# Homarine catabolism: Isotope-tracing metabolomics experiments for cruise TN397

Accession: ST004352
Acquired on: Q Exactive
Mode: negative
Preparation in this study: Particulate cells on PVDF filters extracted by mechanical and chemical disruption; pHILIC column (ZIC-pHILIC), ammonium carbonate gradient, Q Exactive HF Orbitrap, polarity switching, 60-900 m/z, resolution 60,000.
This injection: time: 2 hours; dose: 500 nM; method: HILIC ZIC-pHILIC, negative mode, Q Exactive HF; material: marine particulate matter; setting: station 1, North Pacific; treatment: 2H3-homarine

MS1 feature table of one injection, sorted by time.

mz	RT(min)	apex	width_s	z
116.0342	12.39	5.2e4	29	-
156.0560	12.39	4.7e4	6	-
210.0783	12.39	4.6e4	18	-
61.0271	12.41	1.0e5	39	-
239.1399	12.41	4.4e4	10	-
88.0393	12.42	1.9e5	11	-
190.0729	12.42	9.1e4	12	-
138.0299	12.42	8.2e4	11	-
154.0113	12.42	6.8e4	12	-
211.9121	12.42	5.6e4	8	-
225.0891	12.42	5.4e4	12	-
174.0666	12.42	5.3e4	19	-
91.0389	12.42	4.7e4	41	-
172.0096	12.44	8.0e4	10	-
159.0293	12.44	6.7e4	24	-
94.0400	12.44	5.4e4	14	-
150.0300	12.44	4.8e4	13	-
151.0505	12.46	5.0e4	29	-
191.0932	12.46	5.0e4	19	-
115.0138	12.46	4.4e4	11	-
79.0289	12.46	4.1e4	8	-
187.0242	12.47	7.2e4	13	-
150.9373	12.47	4.7e4	12	-
76.9688	12.49	5.1e5	37	-
80.0106	12.49	4.9e4	25	-
112.9982	12.52	1.6e5	48	-
213.0736	12.53	1.2e5	6	-
99.0076	12.55	4.3e4	17	-
239.1058	12.55	4.1e4	18	-
124.0588	12.56	4.4e4	6	-
61.0175	12.59	3.1e5	6	-
122.0349	12.59	3.0e5	18	-
61.0267	12.67	8.4e4	7	-
61.0041	12.69	6.3e4	8	-
150.9372	12.69	4.2e4	13	-
85.0396	12.71	5.2e4	10	-
167.0569	12.71	5.0e4	6	-
165.0186	12.72	1.4e5	14	-
162.0777	12.75	6.3e4	40	-
191.0565	12.75	5.2e4	30	-
283.6372	12.75	4.1e4	38	-
129.0183	12.77	7.0e4	21	-
205.1594	12.77	6.4e4	94	-
61.0012	12.78	3.1e5	15	-
115.0503	12.78	4.5e4	16	-
68.0242	12.78	4.0e4	9	-
214.0808	12.80	1.2e5	15	-
226.9040	12.83	4.4e4	27	-
201.0777	12.84	5.9e4	12	-
124.0590	12.86	4.5e4	9	-
147.0290	12.88	4.1e5	12	-
108.9364	12.88	4.7e4	39	-
61.0271	12.92	1.0e5	21	-
148.0620	12.92	4.8e4	7	-
158.0715	12.92	4.8e4	10	-
167.0569	12.92	4.2e4	13	-
132.9833	12.95	1.7e5	36	-
227.0571	12.95	4.4e4	8	-
323.0290	12.99	4.3e4	9	-
135.9700	13.00	5.6e4	46	-
115.0291	13.00	5.4e4	39	-
211.9119	13.00	4.3e4	5	-
61.0013	13.02	3.1e5	8	-
145.0134	13.02	1.5e5	10	-
100.9845	13.02	1.3e5	117	-
193.0726	13.03	5.5e4	6	-
174.9541	13.03	4.5e4	7	-
204.0885	13.03	4.4e4	14	-
199.1701	13.03	4.4e4	8	-
108.0443	13.03	4.0e4	7	-
341.1092	13.05	6.7e4	16	-
177.0399	13.08	1.5e5	13	-
79.0289	13.08	6.0e4	22	-
103.0389	13.08	4.3e4	8	-
141.0660	13.08	4.0e4	9	-
82.9598	13.09	6.9e4	131	-
214.0803	13.11	9.9e4	26	-
141.0296	13.12	4.7e4	10	-
188.9539	13.14	4.8e4	65	-
112.0142	13.16	6.0e4	48	-
115.0502	13.16	5.7e4	8	-
132.0193	13.16	5.5e4	26	-
142.0401	13.16	5.5e4	31	-
239.1059	13.16	4.4e4	22	-
93.0447	13.16	4.4e4	8	-
96.0444	13.16	4.0e4	6	-
131.0354	13.17	3.4e5	34	-
122.0349	13.17	3.3e5	25	-
76.9868	13.17	2.9e5	7	-
193.0726	13.17	5.0e4	6	-
204.0884	13.17	4.8e4	5	-
148.0620	13.19	5.3e4	14	-
123.0553	13.20	3.6e5	100	1
213.0736	13.20	1.1e5	12	-
115.0138	13.20	5.4e4	36	-
228.0887	13.20	4.8e4	48	-
159.0298	13.20	4.8e4	23	-
99.0077	13.20	4.5e4	12	-
171.1383	13.20	4.5e4	6	-
122.0713	13.20	4.4e4	17	-
176.0460	13.20	4.2e4	10	-
81.0446	13.22	4.1e5	52	-
205.1594	13.22	5.9e4	91	-
117.0198	13.23	6.1e4	10	-
99.0550	13.23	4.2e4	10	-
61.0024	13.25	2.3e5	6	-
61.0368	13.26	8.5e4	39	-
188.0573	13.26	5.8e4	22	-
169.0512	13.26	4.9e4	19	-
90.0086	13.28	2.9e5	53	-
178.0616	13.28	5.9e4	46	-
126.0299	13.28	5.6e4	29	-
114.0549	13.28	4.2e4	6	-
225.0891	13.33	7.3e4	22	-
142.0401	13.33	7.0e4	10	-
203.0933	13.33	6.9e4	25	-
107.0369	13.33	6.4e4	18	-
205.0727	13.33	5.7e4	9	-
61.0074	13.33	4.9e4	17	-
116.0343	13.33	4.4e4	36	-
89.0232	13.34	1.9e5	22	-
61.9981	13.34	1.0e5	46	-
137.0540	13.34	5.3e4	14	-
117.0447	13.34	4.6e4	25	-
113.0233	13.36	5.1e4	18	-
163.0241	13.36	4.7e4	10	-
122.0349	13.37	3.6e5	9	-
61.0271	13.39	9.5e4	14	-
214.0805	13.39	9.0e4	11	-
196.0625	13.39	6.9e4	15	-
79.0289	13.39	5.4e4	9	-
94.0399	13.39	5.2e4	47	-
167.0568	13.39	4.5e4	19	-
122.0348	13.43	3.0e5	4	-
61.0015	13.43	2.6e5	10	-
181.0136	13.43	4.8e4	7	-
143.0704	13.43	4.3e4	12	-
176.0459	13.43	4.0e4	13	-
211.9120	13.45	5.8e4	16	-
135.0190	13.45	4.1e4	12	-
199.1700	13.46	4.6e4	15	-
93.0003	13.48	5.0e4	32	-
121.0285	13.50	2.3e5	16	-
115.0057	13.50	4.4e4	7	-
103.0025	13.53	4.1e5	11	-
61.0359	13.56	9.3e4	36	-
100.0029	13.56	7.1e4	17	-
91.0389	13.56	6.0e4	4	-
132.0193	13.56	4.4e4	5	-
91.0209	13.57	2.2e5	72	-
144.9744	13.57	4.7e4	8	-
61.0174	13.59	3.9e5	9	-
115.0026	13.60	1.0e5	19	-
71.0126	13.62	7.6e4	144	-
76.9902	13.64	1.7e5	127	-
171.1383	13.64	6.3e4	17	-
82.0399	13.65	4.4e5	6	-
130.0400	13.65	3.9e5	15	-
61.0269	13.65	9.9e4	7	-
115.0291	13.65	4.8e4	43	-
176.0823	13.65	4.7e4	8	-
164.0652	13.65	4.1e4	10	-
204.0885	13.67	5.9e4	8	-
133.9842	13.68	8.5e4	68	-
61.0368	13.68	6.6e4	12	-
150.9372	13.70	4.3e4	14	-
213.0735	13.73	9.1e4	5	-
61.0270	13.76	8.2e4	20	-
135.9700	13.79	5.2e4	11	-
140.9646	13.82	1.3e5	122	-
196.0624	13.82	5.1e4	18	-
141.0296	13.82	4.3e4	11	-
180.9575	13.84	9.8e4	5	-
171.1383	13.84	6.5e4	43	-
132.9833	13.85	2.8e5	89	-
148.9610	13.85	2.1e5	114	-
117.0197	13.87	9.7e4	14	-
228.0697	13.87	4.4e4	42	-
167.0567	13.87	4.1e4	6	-
180.0772	13.88	4.2e4	7	-
61.0174	13.90	4.1e5	10	-
172.9761	13.90	8.5e4	15	-
179.0563	13.91	6.8e4	22	-
289.0334	13.91	6.8e4	21	-
85.0395	13.91	4.9e4	10	-
168.0408	13.91	4.0e4	8	-
121.0509	13.95	3.8e5	72	-
141.0659	13.95	4.8e4	16	-
214.9336	13.95	4.3e4	12	-
135.0383	13.95	4.1e4	14	-
82.0286	13.98	4.9e5	80	-
79.0289	13.99	8.2e4	37	-
208.9341	13.99	4.6e4	18	-
172.0703	13.99	4.1e4	8	-
143.0354	13.99	4.0e4	25	-
81.0446	14.01	5.1e5	36	-
138.0299	14.01	8.3e4	20	-
101.0345	14.01	7.8e4	64	-
97.9720	14.01	6.4e4	47	-
162.0301	14.01	4.5e4	19	-
93.0195	14.01	4.5e4	8	-
165.0185	14.01	4.0e4	7	-
134.0350	14.02	4.9e5	61	-
122.0349	14.02	4.6e5	20	-
156.9423	14.02	9.1e4	45	-
156.0559	14.04	8.2e4	25	-
200.0937	14.04	7.8e4	41	-
191.0569	14.04	7.8e4	41	-
159.0304	14.04	6.3e4	57	-
167.0568	14.04	4.7e4	7	-
61.0013	14.07	3.3e5	7	-
75.9934	14.07	1.5e5	142	-
140.0456	14.07	1.2e5	35	-
206.9520	14.07	1.1e5	18	-
107.0369	14.07	9.7e4	35	-
193.0727	14.07	7.2e4	59	-
121.0590	14.07	6.5e4	28	-
213.0884	14.07	6.2e4	18	-
80.0242	14.07	5.8e4	15	-
126.0299	14.07	5.7e4	54	-
117.0448	14.07	5.7e4	37	-
154.0613	14.07	5.4e4	35	-
149.0825	14.07	4.6e4	6	-
176.0570	14.07	4.4e4	18	-
177.0411	14.07	4.1e4	17	-
61.0166	14.08	5.2e5	6	-
163.0617	14.08	4.6e5	54	1
161.0825	14.08	9.7e4	31	-
178.0616	14.08	7.1e4	36	-
200.0573	14.10	8.8e4	16	-
162.0778	14.10	8.7e4	33	-
92.0324	14.10	8.4e4	58	-
68.0242	14.10	5.2e4	8	-
84.0192	14.12	1.5e5	51	-
115.0057	14.12	5.9e4	17	-
188.9539	14.13	4.6e4	20	-
134.8937	14.13	4.3e4	7	-
213.0891	14.13	4.0e4	4	-
61.0430	14.15	5.7e4	7	-
188.0935	14.15	5.0e4	33	-
120.0192	14.16	1.2e5	42	-
158.0351	14.16	5.8e4	52	-
144.0558	14.21	1.9e5	57	-
190.9743	14.21	9.5e4	23	-
146.0544	14.21	7.4e4	37	-
117.0910	14.21	4.6e4	12	-
96.0192	14.21	4.3e4	26	-
130.0400	14.22	4.6e5	50	-
121.0509	14.22	4.4e5	34	-
61.0018	14.22	2.8e5	6	-
89.0133	14.22	2.2e5	32	-
116.0243	14.22	1.8e5	45	-
135.0302	14.22	9.8e4	26	-
185.0826	14.22	8.2e4	9	-
158.0715	14.22	8.0e4	26	-
174.0666	14.22	7.8e4	50	-
228.0887	14.22	5.6e4	35	-
147.0555	14.22	4.6e4	9	-
239.1052	14.22	4.2e4	11	-
143.1068	14.24	1.7e5	106	-
100.0393	14.24	1.2e5	47	-
112.0393	14.24	8.1e4	51	-
108.0444	14.24	5.1e4	28	-
80.0106	14.24	4.3e4	15	-
134.9809	14.25	8.7e4	34	-
167.0568	14.25	5.1e4	10	-
134.0714	14.27	1.4e5	39	-
72.9919	14.27	1.0e5	20	-
116.0342	14.27	6.6e4	50	-
125.0710	14.27	5.4e4	28	-
146.0714	14.29	1.7e5	44	-
176.0823	14.29	7.6e4	9	-
191.0933	14.29	7.1e4	57	-
188.0573	14.29	7.1e4	43	-
148.0620	14.29	7.0e4	35	-
149.0541	14.29	6.9e4	14	-
203.0934	14.29	6.8e4	35	-
204.0886	14.29	5.7e4	20	-
205.0728	14.30	7.3e4	7	-
169.0513	14.30	5.2e4	30	-
149.0347	14.30	4.5e4	11	-
200.9860	14.32	6.7e4	10	-
96.9837	14.32	4.4e4	15	-
141.0660	14.33	5.0e4	9	-
122.0713	14.33	4.9e4	26	-
135.0554	14.36	1.1e5	35	-
164.0569	14.36	4.4e4	7	-
61.0172	14.38	5.6e5	8	-
148.0508	14.38	5.5e5	67	-
76.9868	14.38	5.5e5	4	-
110.0349	14.38	4.9e5	51	-
95.0239	14.38	4.9e5	48	-
65.9974	14.38	4.6e5	15	-
107.0240	14.38	4.3e5	46	-
133.0509	14.38	4.1e5	61	-
93.0083	14.38	4.0e5	45	-
97.0396	14.38	3.7e5	52	-
108.0192	14.38	3.7e5	17	-
159.0668	14.38	3.3e5	57	1
138.0663	14.38	3.0e5	15	-
98.0236	14.38	2.8e5	65	-
121.0397	14.38	2.6e5	50	-
104.0243	14.38	1.7e5	9	-
160.0508	14.38	1.6e5	41	-
119.0240	14.38	1.5e5	57	-
152.0457	14.38	1.3e5	42	-
198.0781	14.38	1.3e5	50	-
190.0729	14.38	1.2e5	40	-
173.0461	14.38	1.2e5	22	-
98.0348	14.38	1.1e5	14	-
119.0604	14.38	1.1e5	20	-
160.0620	14.38	1.0e5	44	-
151.0616	14.38	9.4e4	15	-
165.0774	14.38	9.0e4	46	-
137.0459	14.38	8.5e4	46	-
87.0188	14.38	8.2e4	33	-
119.0352	14.38	7.6e4	15	-
174.0778	14.38	7.4e4	43	-
94.0399	14.38	7.2e4	42	-
96.0192	14.38	7.0e4	8	-
97.0032	14.38	6.7e4	7	-
115.0138	14.38	6.3e4	37	-
112.0505	14.38	5.7e4	6	-
68.0242	14.38	5.2e4	18	-
153.0296	14.38	5.0e4	12	-
135.0384	14.38	4.4e4	8	-
170.0466	14.38	4.3e4	17	-
183.0671	14.39	8.0e4	14	-
142.0401	14.39	7.3e4	25	-
196.0624	14.39	5.8e4	35	-
177.0412	14.39	4.2e4	8	-
115.0057	14.41	5.6e4	10	-
223.0459	14.41	5.1e4	10	-
220.0837	14.41	4.5e4	6	-
175.0619	14.42	2.7e5	49	-
202.0730	14.42	1.5e5	10	-
133.0397	14.42	1.4e5	47	-
188.0936	14.42	5.5e4	12	-
176.0572	14.42	4.8e4	20	-
230.1048	14.42	4.8e4	7	-
241.0846	14.42	4.1e4	6	-
91.0389	14.44	4.5e4	54	-
113.0345	14.46	1.5e5	62	-
115.0291	14.46	6.7e4	28	-
115.0502	14.46	6.2e4	37	-
96.0556	14.47	1.9e5	52	-
134.8936	14.47	4.4e4	7	-
243.0999	14.47	4.1e4	5	-
164.0822	14.49	7.7e4	20	-
162.0301	14.49	4.7e4	12	-
116.9275	14.50	1.8e5	64	-
103.9978	14.52	5.9e4	20	-
137.0540	14.52	5.4e4	12	-
76.9868	14.53	5.3e5	6	-
214.0801	14.53	1.2e5	21	-
61.0269	14.55	1.1e5	8	-
107.0433	14.56	4.5e5	59	-
118.0401	14.56	4.5e5	4	-
152.9168	14.56	4.2e5	5	-
150.0664	14.56	4.0e5	52	-
123.0553	14.56	3.9e5	44	-
115.0754	14.56	3.4e5	186	-
171.0669	14.58	3.6e5	45	-
96.8699	14.59	4.9e5	15	-
61.1154	14.61	5.0e5	9	-
87.0440	14.62	5.3e5	6	-
124.0505	14.64	4.5e5	54	-
184.0067	14.64	3.7e5	8	-
620.8505	14.65	3.7e5	8	-
81.9519	14.67	4.7e5	18	-
226.0541	14.67	4.2e5	34	-
111.0553	14.73	5.3e5	31	-
152.9167	14.74	5.5e5	26	-
121.0396	14.74	4.1e5	7	-
115.0754	14.76	4.0e5	33	-
75.0076	14.77	5.5e5	43	-
162.0664	14.80	4.6e5	20	-
87.0440	14.80	3.5e5	180	-
147.0667	14.82	4.9e5	12	-
97.0396	14.82	4.6e5	68	-
98.0236	14.82	4.1e5	65	-
249.9767	14.82	3.8e5	46	-
76.0028	14.83	3.4e5	14	-
84.0080	14.87	3.9e5	25	-
61.1154	14.88	3.8e5	12	-
143.1068	14.88	2.1e5	43	-
99.0188	14.90	3.4e5	70	-
124.0469	14.90	1.5e5	7	-
184.0068	14.91	3.2e5	12	-
115.0389	14.91	2.3e5	14	-
101.0596	14.93	2.7e5	12	-
137.9399	14.93	2.0e5	13	-
121.0397	14.95	4.7e5	44	-
89.0134	14.95	3.4e5	13	-
198.0781	14.95	2.5e5	10	-
161.0461	14.95	2.3e5	11	-
117.0184	14.95	2.0e5	7	-
175.0619	14.98	4.8e5	19	-
124.0506	14.98	4.6e5	16	-
69.0082	14.98	4.0e5	42	-
